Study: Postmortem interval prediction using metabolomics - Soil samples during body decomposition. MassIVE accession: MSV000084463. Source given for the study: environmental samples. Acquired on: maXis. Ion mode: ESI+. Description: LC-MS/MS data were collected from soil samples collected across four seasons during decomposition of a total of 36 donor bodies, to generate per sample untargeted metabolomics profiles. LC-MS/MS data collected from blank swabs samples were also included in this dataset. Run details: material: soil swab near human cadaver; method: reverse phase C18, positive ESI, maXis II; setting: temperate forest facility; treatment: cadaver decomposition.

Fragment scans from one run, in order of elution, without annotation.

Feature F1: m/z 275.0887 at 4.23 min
(275.0846 | 100)|(97.1048 | 17)
(233.0886 | 17)|(141.0954 | 14)
(159.1014 | 12)|(163.0836 | 12)
(97.0597 | 12)|(257.1777 | 11)
(212.1116 | 11)|(241.1201 | 10)
(251.0399 | 10)|(236.1598 | 9)
(170.0516 | 9)|(260.9441 | 8)
(155.1066 | 7)

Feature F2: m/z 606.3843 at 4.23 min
(606.3774 | 100)|(365.1345 | 80)
(261.1149 | 29)|(366.1305 | 27)
(337.1066 | 25)|(365.0762 | 18)
(367.1474 | 10)|(174.1280 | 8)
(367.1160 | 8)|(341.1974 | 8)
(389.1473 | 8)|(153.1000 | 8)
(399.0747 | 8)|(519.1991 | 8)
(399.2075 | 7)|(285.0651 | 7)
(262.1010 | 6)|(275.0821 | 6)
(355.0279 | 6)|(409.0308 | 6)
(226.1203 | 6)|(603.2988 | 6)

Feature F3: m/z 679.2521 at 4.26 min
(365.1342 | 100)|(337.1043 | 44)
(366.1401 | 20)|(338.1139 | 11)
(367.1385 | 9)|(366.0779 | 6)
(363.1831 | 4)|(337.0363 | 4)
(251.1565 | 3)|(471.1545 | 3)
(245.0708 | 3)|(205.1357 | 3)
(365.0390 | 2)|(677.3663 | 2)
(163.0851 | 2)|(340.0660 | 2)
(471.1994 | 2)|(83.0508 | 2)
(472.1740 | 2)|(677.3192 | 2)
(334.1514 | 2)|(438.2639 | 2)

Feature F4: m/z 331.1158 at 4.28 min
(149.0609 | 100)|(331.1146 | 73)
(329.1847 | 21)|(177.0829 | 17)
(97.0671 | 12)|(261.0680 | 12)
(246.0534 | 12)|(141.0846 | 12)
(227.0647 | 11)|(179.0866 | 10)
(279.1885 | 10)|(283.2003 | 10)
(131.0877 | 10)|(199.1602 | 10)
(316.1342 | 10)|(295.1944 | 9)
(123.0778 | 9)|(227.1614 | 9)
(313.1029 | 9)|(153.0898 | 8)
(161.0916 | 8)|(195.0871 | 8)

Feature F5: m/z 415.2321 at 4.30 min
(415.2358 | 100)|(175.1133 | 13)
(199.1066 | 12)|(199.1268 | 11)
(261.1054 | 11)|(253.1501 | 11)
(153.0206 | 11)|(232.0515 | 11)
(221.1241 | 11)|(184.0700 | 10)
(231.1420 | 10)|(363.2681 | 10)
(378.2316 | 10)|(177.1212 | 10)
(295.1634 | 10)|(265.1749 | 9)
(189.1096 | 9)|(191.0748 | 9)
(379.2558 | 9)|(274.1007 | 9)
(321.1387 | 9)|(399.1399 | 9)

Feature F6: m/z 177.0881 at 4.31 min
(177.0917 | 100)|(149.0616 | 9)

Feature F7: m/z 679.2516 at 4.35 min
(365.1357 | 100)|(337.1039 | 48)
(366.1397 | 24)|(338.1035 | 11)
(367.1345 | 3)|(335.1804 | 3)
(193.1265 | 2)|(219.0901 | 2)
(365.1899 | 2)|(471.2047 | 2)
(209.0713 | 2)|(363.1702 | 2)
(677.3940 | 2)|(366.2016 | 2)
(471.1820 | 2)|(157.0889 | 2)
(177.0818 | 2)|(364.4293 | 2)
(173.0925 | 2)|(207.1375 | 2)
(471.1550 | 2)|(339.1410 | 2)

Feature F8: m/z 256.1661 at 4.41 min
(98.9843 | 100)|(163.0639 | 11)
(237.2270 | 9)|(239.1365 | 9)
(105.0377 | 9)|(219.2101 | 9)
(97.0943 | 9)|(109.1039 | 8)
(121.0582 | 8)|(237.0349 | 7)
(240.1280 | 7)|(116.9962 | 6)
(149.0962 | 6)|(237.1830 | 5)
(173.0775 | 3)|(181.1905 | 3)
(99.1374 | 2)

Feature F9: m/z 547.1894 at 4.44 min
(337.1036 | 100)|(338.0997 | 21)
(233.0769 | 11)|(545.3017 | 5)
(545.2653 | 4)|(237.1126 | 4)
(544.3555 | 4)|(303.0930 | 4)
(338.0585 | 4)|(387.1572 | 4)
(227.1182 | 3)|(323.1535 | 3)
(330.9427 | 3)|(308.1211 | 3)
(261.1075 | 3)|(367.1711 | 3)
(235.0761 | 3)|(266.9322 | 3)
(513.2890 | 3)|(311.2172 | 3)
(327.0855 | 3)|(338.0268 | 3)

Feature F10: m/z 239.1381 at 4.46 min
(98.9845 | 100)|(163.0748 | 26)
(105.0361 | 9)|(116.9936 | 6)
(164.0738 | 6)|(117.0933 | 5)
(123.1223 | 3)|(139.0348 | 3)
(123.0451 | 2)|(133.0911 | 2)
(147.1206 | 2)|(211.1221 | 2)
(198.9864 | 2)|(210.1088 | 2)
(100.9862 | 2)|(165.0940 | 2)
(205.0404 | 2)|(163.0028 | 1)

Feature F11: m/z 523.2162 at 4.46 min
(523.2156 | 100)|(403.1816 | 28)
(463.1937 | 23)|(201.1209 | 23)
(521.2688 | 20)|(520.2798 | 18)
(343.1429 | 13)|(521.3125 | 12)
(404.1797 | 12)|(365.1391 | 11)
(283.1311 | 10)|(98.9823 | 9)
(259.9194 | 8)|(91.0582 | 8)
(337.1009 | 8)|(521.3452 | 8)
(167.1048 | 7)|(403.1431 | 7)
(241.8804 | 6)|(402.2380 | 6)
(520.2307 | 6)|(233.0825 | 6)

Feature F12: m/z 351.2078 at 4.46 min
(349.1925 | 100)|(335.1882 | 41)
(333.1592 | 33)|(151.0670 | 30)
(181.0878 | 30)|(304.1879 | 28)
(195.1034 | 25)|(175.0946 | 25)
(233.1047 | 25)|(183.0995 | 25)
(195.0885 | 24)|(251.1202 | 22)
(143.0726 | 22)|(163.0385 | 21)
(275.2058 | 20)|(333.2167 | 19)
(171.1491 | 19)|(347.8670 | 19)
(327.0898 | 18)|(305.1677 | 17)
(272.1103 | 16)|(279.1854 | 16)
